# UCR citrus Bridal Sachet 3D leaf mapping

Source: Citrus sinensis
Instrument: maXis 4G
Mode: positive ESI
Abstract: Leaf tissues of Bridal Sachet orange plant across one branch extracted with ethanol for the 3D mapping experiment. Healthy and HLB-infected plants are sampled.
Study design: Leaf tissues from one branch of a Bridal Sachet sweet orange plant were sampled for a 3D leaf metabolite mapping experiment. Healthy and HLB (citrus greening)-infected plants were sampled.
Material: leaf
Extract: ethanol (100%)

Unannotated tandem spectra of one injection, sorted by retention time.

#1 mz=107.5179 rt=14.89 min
{"mz": [86.0088, 87.0050, 88.9329, 95.0128],
 "y": [100, 89, 81, 98]}

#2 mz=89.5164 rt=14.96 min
{"mz": [77.0033, 78.0001, 86.0085, 87.0060, 88.0066],
 "y": [5, 11, 19, 100, 5]}

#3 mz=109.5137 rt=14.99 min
{"mz": [78.0014, 87.0054, 88.0058, 90.9483, 95.0135, 96.0104, 99.9477],
 "y": [8, 100, 4, 8, 3, 58, 14]}

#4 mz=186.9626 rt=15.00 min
{"mz": [84.9599, 88.9375, 90.9487, 105.9360, 118.9403, 123.9458, 128.9510, 135.9427, 139.9883, 141.9591, 143.9571, 145.9281, 145.9494, 146.9619, 148.9536, 159.9691, 161.9453, 161.9699, 163.9152, 163.9402, 164.9424, 181.9520],
 "y": [19, 12, 31, 19, 54, 16, 40, 14, 11, 19, 20, 24, 16, 24, 11, 17, 11, 29, 12, 45, 11, 100]}

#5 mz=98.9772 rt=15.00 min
{"mz": [78.0017, 82.9971, 86.0142, 87.0050, 88.0068, 90.9500, 90.9890, 95.0142, 96.0103, 97.0108, 97.0297, 98.9747],
 "y": [10, 6, 5, 100, 4, 7, 5, 5, 24, 15, 4, 3]}
